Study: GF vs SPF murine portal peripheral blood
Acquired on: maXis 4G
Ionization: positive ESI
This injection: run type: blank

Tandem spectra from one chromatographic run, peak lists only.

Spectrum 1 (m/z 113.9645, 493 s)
STRONG (20-100%) at m/z 90.9481,91.0027,113.9645.
MEDIUM (5-20%) at m/z 82.9937,88.0045,91.0339,91.0783,97.0240,100.0073,109.0140.
WEAK (0-5%) at m/z 91.9980.

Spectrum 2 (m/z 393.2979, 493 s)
STRONG (20-100%) at m/z 207.1331,393.2963.
MEDIUM (5-20%) at m/z 80.9474,121.1009,130.9358,137.1307,150.0271,158.9270,175.0276,192.8888,199.0349,208.9119,247.9941,257.1254,259.0396,262.9776,283.0288,288.0786,295.1052,301.0326,308.8899,309.1502,311.0013,352.1343,353.0215,354.9907,369.9746,375.1250,376.1525,387.0455,391.2023.
WEAK (0-5%) at m/z 233.1199.

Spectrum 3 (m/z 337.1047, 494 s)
STRONG (20-100%) at m/z 337.1010.
MEDIUM (5-20%) at m/z 117.9551,133.0986,138.0971,149.0173,154.9996,157.0308,183.0359,189.1304,210.9384,223.1733,248.1788,249.1814,256.9329,259.0536,262.8788,276.8761,276.9626,291.0259,291.9345,293.1728,296.8564,306.9442,321.3160,335.1755,335.2121.
WEAK (0-5%) at m/z 261.8906,319.2853.

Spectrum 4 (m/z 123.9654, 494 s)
STRONG (20-100%) at m/z 79.0562,80.0530,84.9607,92.0130,113.9662,115.9639,121.9655,123.9636.
MEDIUM (5-20%) at m/z 106.0744.

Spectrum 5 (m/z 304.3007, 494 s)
STRONG (20-100%) at m/z 212.2380,304.2997.
MEDIUM (5-20%) at m/z 88.9312,98.9793,105.0703,160.9892,162.0008,166.9477,174.9527,185.0001,193.0173,196.8745,211.8549,212.2034,214.2426,216.0836,271.0161,302.2964.
WEAK (0-5%) at m/z 183.0881,192.9098,212.7698,244.9858,253.8518.

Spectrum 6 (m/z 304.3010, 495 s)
STRONG (20-100%) at m/z 212.2395,304.2983.
MEDIUM (5-20%) at m/z 112.9908,135.0008,143.0041,148.0483,198.9883,208.8997,213.1607,219.8617,227.1805,239.0271,248.0036,256.9614,259.0714,259.2039,262.9153,266.9645,285.2216,285.8953.
WEAK (0-5%) at m/z 166.9459,302.3020.

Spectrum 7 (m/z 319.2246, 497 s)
STRONG (20-100%) at m/z 319.2269.
MEDIUM (5-20%) at m/z 105.0771,111.0824,151.1506,181.8699,186.0550,192.8412,205.0436,222.9546,223.1571,231.1366,242.8693,261.0569,271.0582,275.1890,294.9681,298.9649,304.0965,317.2019.
WEAK (0-5%) at m/z 136.0097,211.0936.

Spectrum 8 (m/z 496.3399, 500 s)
STRONG (20-100%) at m/z 167.0427,184.0711,242.1235,401.1607,421.2854,496.3361.
MEDIUM (5-20%) at m/z 104.1061,139.0764,177.0209,188.8585,196.9229,197.0828,199.0532,238.8699,253.0192,263.0296,266.1915,281.1064,292.1897,320.2283,367.1852,368.1915,383.0608,383.1990,388.9800,395.4292,396.8961,403.0609,412.8568,425.4859,431.1472,433.7395,436.7799,454.5211,462.9331,494.3396.

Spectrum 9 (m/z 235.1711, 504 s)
STRONG (20-100%) at m/z 83.0230,150.0026,159.0192,179.1053,235.1707.
MEDIUM (5-20%) at m/z 114.9532,118.0010,126.0361,130.9472,142.0201,160.0778,177.1323,187.1085,198.9897,207.9668,212.0222.

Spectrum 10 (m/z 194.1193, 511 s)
STRONG (20-100%) at m/z 135.0436,194.1166.
MEDIUM (5-20%) at m/z 83.0218,108.9621,115.0112,124.0553,133.0860,134.9690,135.0634,138.0687,139.0278,152.9877,154.9148,158.9979,159.0212,164.9642,165.0947,167.0249,170.0262,181.1014,186.0145,188.9898.
WEAK (0-5%) at m/z 151.9464.

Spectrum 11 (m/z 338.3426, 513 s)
STRONG (20-100%) at m/z 82.9447,83.0867,121.0995,125.0614,125.0956,139.0365,140.1175,149.1301,164.9497,176.9357,182.0894,194.9885,198.1870,199.0452,204.9260,210.9767,221.1060,224.9983,230.0255,233.2346,240.9791,241.0110,246.9141,251.0303,254.2471,265.8891,279.0851,281.2375,291.8441,296.3185,299.1990,303.3073,321.3151,321.3441,331.2165,336.1998.

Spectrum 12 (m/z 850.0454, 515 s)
STRONG (20-100%) at m/z 808.0004,808.9999.
MEDIUM (5-20%) at m/z 184.0735,250.9132,276.9888,304.3219,339.9450,543.9703,563.9780,675.9805,850.0397.
WEAK (0-5%) at m/z 86.0974,154.9975,174.9742,175.9900,203.0306,228.9090,236.9669,237.8605,245.9495,258.9631,272.9561,276.0212,277.9266,299.9258,302.9236,319.9343,357.9583,416.2169,536.7357,558.0939,624.5229,676.0366,676.9906,782.5587,815.3342.

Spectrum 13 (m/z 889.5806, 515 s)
STRONG (20-100%) at m/z 177.1111,336.1962,627.5433,629.5497,630.5489.
MEDIUM (5-20%) at m/z 97.0992,104.1103,107.0854,123.0809,184.0701,197.0580,205.9908,227.9253,286.9937,310.0647,325.0034,330.8687,332.9066,342.3053,424.0851,493.8652,552.1494,554.3326,574.7936,581.1635,614.7166,626.5110,635.0972,658.1788,715.0625,731.0451,790.6301,821.6132,836.0308,872.9976,887.6065.

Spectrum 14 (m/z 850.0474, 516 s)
STRONG (20-100%) at m/z 808.0029.
MEDIUM (5-20%) at m/z 184.0727,227.9276,319.9324,503.3374,543.9526,563.9728,591.5311,809.0070.
WEAK (0-5%) at m/z 136.9188,147.9526,166.9558,180.9611,186.0761,214.9535,237.9705,243.0504,246.9220,299.9352,320.9369,324.9331,382.9401,411.9407,451.9614,453.9582,492.7002,501.0005,510.9528,527.3566,543.5360,544.9450,656.0101,694.9391,708.8245,719.0692,747.4760.

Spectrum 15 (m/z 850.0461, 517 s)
STRONG (20-100%) at m/z 807.9993,809.0009,850.0485.
MEDIUM (5-20%) at m/z 184.0734,227.9221,246.9215,359.9452,570.3035,675.9769,846.5205.
WEAK (0-5%) at m/z 129.0542,153.9834,165.9454,177.0930,209.0548,232.9190,236.9500,271.0580,304.9568,314.9888,357.9471,364.7166,389.9380,426.9808,443.4350,471.1905,493.1950,509.1226,523.9644,543.9529,565.9453,594.8768,605.3496,641.7320,802.5751,847.5323.

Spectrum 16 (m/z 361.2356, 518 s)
STRONG (20-100%) at m/z 361.2348.
MEDIUM (5-20%) at m/z 79.0518,80.9480,107.0726,187.0309,189.0482,189.1630,224.9821,265.2542,265.9860,267.7846,282.8961,324.2865.
WEAK (0-5%) at m/z 79.1067,98.9778,114.1438,119.0886,129.0508,155.1049,161.0602,173.0550,227.8818,235.7847,249.1091,294.9107,299.2017,307.1351,331.1048,339.1446,341.2482,345.2184,359.2183,359.2610.

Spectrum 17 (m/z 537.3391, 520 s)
STRONG (20-100%) at m/z 537.3378.
MEDIUM (5-20%) at m/z 148.0055,156.0356,159.0664,177.1174,190.9991,194.1291,196.9832,221.1145,232.9838,247.1279,248.9109,257.0677,321.0986,330.7654,360.9322,390.9557,398.9460,406.2946,414.8160,439.2147,460.6518,472.2638,475.4853,478.8174,484.0216,498.4872,498.9933,507.5125,510.5100,527.0167,534.3874.
WEAK (0-5%) at m/z 347.9384,350.8891,398.2975,399.2972.

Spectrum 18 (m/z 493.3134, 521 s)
STRONG (20-100%) at m/z 493.3171.
MEDIUM (5-20%) at m/z 80.9486,101.0122,138.0947,140.0696,178.1181,181.0821,197.9812,225.0757,230.9021,233.8009,247.1022,258.9953,261.0359,295.8925,304.9925,316.9096,316.9846,329.1987,330.0441,334.8569,337.8752,379.0905,389.9233,419.0535,430.1806,430.6852,432.2635,439.0396,441.8152,442.2084,445.0262,451.5280,459.0194,477.2082,491.2365.

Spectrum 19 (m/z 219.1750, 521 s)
STRONG (20-100%) at m/z 219.1763.
MEDIUM (5-20%) at m/z 176.1060,177.0098,203.1439,207.1680.
WEAK (0-5%) at m/z 100.9900,131.0027,136.0842,136.1563,137.9184,151.0725,159.0049,161.0670,161.0985,163.1035,169.0489,176.9594,182.9490,187.0318,191.9607,192.9486,193.0212,195.0215,196.9928,209.9499.

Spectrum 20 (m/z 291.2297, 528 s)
STRONG (20-100%) at m/z 291.2310.
MEDIUM (5-20%) at m/z 95.0914,112.9922,115.0086,165.0278,177.0113,198.9664,205.0824,206.9202,232.0792,246.8625,249.9960,285.0490,288.8598.

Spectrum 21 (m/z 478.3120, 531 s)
STRONG (20-100%) at m/z 184.0734,478.3085.
MEDIUM (5-20%) at m/z 87.0992,99.9874,105.0699,183.0533,184.0124,207.0357,208.0633,219.0502,224.9926,291.2360,296.0095,314.9888,320.7692,321.2441,336.1865,339.2792,341.3029,343.9206,356.0298,359.2109,363.1711,371.1189,416.9383,419.2666,422.0744,425.2158,425.8056,429.6870,429.8773,439.4101,444.0249,445.1605,462.2307,475.3709.

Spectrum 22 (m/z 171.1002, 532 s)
STRONG (20-100%) at m/z 171.0991.
MEDIUM (5-20%) at m/z 89.9062,110.9761,118.9746,120.0122,131.9265,149.9460,160.0622.
WEAK (0-5%) at m/z 125.1307,128.9863,160.1606.

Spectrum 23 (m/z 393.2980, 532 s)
STRONG (20-100%) at m/z 393.2985.
MEDIUM (5-20%) at m/z 77.0084,86.0948,114.0609,123.0400,149.0223,151.0760,171.1056,182.9264,184.0690,184.9443,185.0806,207.0543,213.0427,228.9753,232.9239,239.0661,278.0295,282.9272,285.1047,320.9978,325.0746,325.1707,339.2414,349.0107,351.1884,353.2825,354.0247,365.6796.
WEAK (0-5%) at m/z 138.9353,139.8195,146.0571,246.9846,342.9888,350.9416.

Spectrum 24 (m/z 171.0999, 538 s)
STRONG (20-100%) at m/z 171.0997.
MEDIUM (5-20%) at m/z 84.9377,97.0641,100.9923,115.0793,124.0847,131.9310,133.0482,146.9969,149.9425,150.0152,153.0922,163.9908.
WEAK (0-5%) at m/z 119.0365.

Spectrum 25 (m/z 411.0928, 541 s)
STRONG (20-100%) at m/z 283.1489,337.2051,338.2060,339.2267,360.9585,411.0938.
MEDIUM (5-20%) at m/z 80.9493,82.9461,123.0395,129.1305,131.0058,132.9630,139.0088,159.0000,166.0669,168.0610,181.0834,200.9839,208.9681,214.0454,241.0992,251.0820,252.7931,283.1205,319.2019,336.1992,337.1513,343.1968,349.1755,351.2089,358.0592,361.1537,369.0067,374.9347,376.0222,409.2158.

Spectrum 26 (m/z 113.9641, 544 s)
STRONG (20-100%) at m/z 81.9981,90.9475,99.0079,113.9639.
MEDIUM (5-20%) at m/z 82.9932,91.0261,95.0853,102.9537,108.0111,110.9599.

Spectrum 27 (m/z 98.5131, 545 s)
STRONG (20-100%) at m/z 87.0118,96.0104.
MEDIUM (5-20%) at m/z 78.0007,81.9599,86.0048.

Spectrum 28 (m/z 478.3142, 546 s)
STRONG (20-100%) at m/z 125.0007,184.0725,341.3053,404.3161,478.3124.
MEDIUM (5-20%) at m/z 104.1120,128.0483,186.8268,189.0760,199.0882,201.1707,203.1150,226.9525,233.1872,239.1564,242.0395,244.1215,245.0163,271.1353,284.9597,290.0561,290.8834,292.0946,298.9816,299.0562,308.0024,315.1277,321.0396,351.9078,355.2134,363.1812,367.1834,402.2359,404.1088,434.2816,438.8632.

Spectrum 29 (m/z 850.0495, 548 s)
STRONG (20-100%) at m/z 807.9960.
MEDIUM (5-20%) at m/z 121.0691,184.0715,205.1086,218.9709,225.9277,245.9375,246.9193,277.2182,357.9481,420.1747,472.9398,515.9623,563.9847,809.0114,850.0436.
WEAK (0-5%) at m/z 183.9785,212.9062,213.9224,249.9239,267.0147,322.9238,330.9969,394.9929,431.9416,440.9915,489.3457,523.9532,535.2996,583.9814,653.9339,675.9809,809.0922,809.9513,829.0814,832.0508.

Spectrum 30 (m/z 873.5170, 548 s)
STRONG (20-100%) at m/z 873.5219.
MEDIUM (5-20%) at m/z 184.0721,869.5629.
WEAK (0-5%) at m/z 119.0877,120.0826,139.0762,161.0819,172.0572,186.0813,198.1150,199.0543,202.9156,204.0891,243.0851,260.0803,278.2197,320.1833,355.2220,376.7827,392.1603,399.2423,422.1613,427.0251,445.7473,512.9214,536.2402,541.8000,594.8112,595.2867,614.3546,676.8965,700.8997,704.6817,711.8638,812.1857,870.5477.

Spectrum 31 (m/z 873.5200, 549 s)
STRONG (20-100%) at m/z 873.5162.
MEDIUM (5-20%) at m/z 184.0722,216.0954,508.3746,528.4703,613.5505,869.6051,871.0113.
WEAK (0-5%) at m/z 120.0910,139.0778,146.9844,155.0910,161.0983,180.9601,205.0903,237.1111,246.9382,259.1173,297.0084,302.1357,426.3306,427.2500,491.2500,493.3490,511.7620,519.2700,532.3242,534.3054,535.2795,587.3406,617.5646,780.5382,799.2144,849.9370,850.7947,869.4951.

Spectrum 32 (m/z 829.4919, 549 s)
STRONG (20-100%) at m/z 184.0745,829.4905.
WEAK (0-5%) at m/z 79.0567,121.0686,133.0920,133.1042,155.0325,159.1171,166.0613,185.0842,186.0815,214.9597,216.0965,227.0794,272.1240,272.1459,285.1313,312.8928,316.1442,332.2217,335.1113,403.1878,419.1805,426.0441,507.2457,518.2156,546.3310,593.8155,647.5135,648.5087,648.5709,746.5034,754.8524,807.4043,825.5386,826.5503.

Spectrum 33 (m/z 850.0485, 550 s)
STRONG (20-100%) at m/z 184.0743,807.9972,809.0015.
MEDIUM (5-20%) at m/z 119.0858,130.8717,212.9108,227.9264,245.9532,246.9196,248.9265,288.0062,318.7644,319.9335,320.0742,335.1837,342.9274,369.9299,380.0120,400.9067,429.9409,431.9514,452.8204,482.9549,488.2172,502.3183,543.9608,670.4848,670.6147,675.9919,706.4457,752.0748,790.3875,810.0028,847.1469,847.6683,850.0376.

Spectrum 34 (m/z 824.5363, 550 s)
STRONG (20-100%) at m/z 184.0732,233.1946,822.0231,824.5422.
MEDIUM (5-20%) at m/z 89.0584,113.0641,129.0553,134.0769,177.1156,185.0743,207.0647,215.0877,217.1658,231.9388,259.9449,271.1559,320.1916,330.0312,373.8788,389.0068,392.6516,440.0119,447.2082,469.9861,515.3735,549.1035,607.1752,621.9011,637.3220,707.2487,724.4924,743.5192,757.7761,783.4973,796.1911,822.6353.

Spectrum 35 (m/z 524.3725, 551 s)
STRONG (20-100%) at m/z 104.1060,124.9989,184.0747,524.3703.
MEDIUM (5-20%) at m/z 201.1695,210.9659,237.1078,247.9288,249.0756,263.1317,267.9785,269.1728,274.9116,292.1297,307.1578,329.1389,385.2737,403.1013,422.9064,443.1285,506.3554,507.5020,509.5014.
WEAK (0-5%) at m/z 189.0037,207.1094,222.9765,291.0608,341.3101,373.2153,419.0368,419.2553,477.2235,485.9536,498.4904,508.4905,521.3099.

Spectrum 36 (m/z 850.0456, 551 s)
STRONG (20-100%) at m/z 184.0731,808.0010.
MEDIUM (5-20%) at m/z 79.0567,119.0882,175.9883,183.9513,185.9496,217.1236,227.9242,246.9249,247.0145,250.9082,363.2230,464.9578,471.9472,563.9639,675.9888,808.9965,828.5422,850.0447.
WEAK (0-5%) at m/z 107.0913,157.0154,185.1434,271.1249,275.0961,299.9207,329.0066,414.2735,505.9793,583.9614,599.2610,652.5543,655.9890,671.4871,751.0252,846.9692.

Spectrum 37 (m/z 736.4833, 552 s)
STRONG (20-100%) at m/z 184.0737,736.4840.
MEDIUM (5-20%) at m/z 89.0571,121.0709,161.0835,205.1057,234.1880,239.0548,253.1466,263.0623,271.1530,277.2152,290.0913,342.6516,365.1543,639.6207,731.4849.
WEAK (0-5%) at m/z 133.0880,136.1155,155.1107,161.9272,165.0916,247.9380,332.8057,368.1996,384.0881,439.2698,448.2228,479.3746,580.9697,601.8487,603.4077,691.4083,719.0104,733.9140,734.8909.

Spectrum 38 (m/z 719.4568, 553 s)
STRONG (20-100%) at m/z 184.0735,205.1070,233.1899,321.2342.
MEDIUM (5-20%) at m/z 76.0381,80.9485,89.0600,169.9551,178.0251,181.0873,186.0865,205.0328,221.0477,235.0189,262.1064,263.0417,278.2170,283.0569,284.1799,293.1769,298.1394,350.9048,355.7382,367.2538,378.9683,413.1963,430.4445,482.6827,497.3495,502.7659,536.7050,569.8715,573.8400,595.2820,661.2852,689.6725.

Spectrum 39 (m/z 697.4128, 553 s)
STRONG (20-100%) at m/z 697.4120.
MEDIUM (5-20%) at m/z 184.0768.
WEAK (0-5%) at m/z 114.1323,138.0554,169.0905,170.0544,170.0911,183.0628,197.0647,199.0586,227.1276,248.9088,264.2704,271.1549,272.1193,278.2274,279.0093,283.2785,290.0913,301.9757,305.0912,310.7589,331.1324,356.8634,380.7686,380.9024,387.9259,439.3395,487.9457,510.4181,559.7299,561.7594,579.3248,625.2960,681.2460,694.4600.

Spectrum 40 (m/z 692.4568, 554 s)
STRONG (20-100%) at m/z 184.0736,692.4583.
MEDIUM (5-20%) at m/z 89.0614,99.0471,121.0657,124.9993,147.0777,149.0957,168.0682,170.0950,177.1184,199.0591,222.1505,229.0357,233.1882,241.1433,267.1743,271.1585,272.1295,277.2176,277.2482,303.0652,321.2443,337.2064,365.2779,366.8380,375.1758,384.3317,478.2932,500.8088,523.0236,555.2212,565.4314,673.2231,689.3461,689.5461.
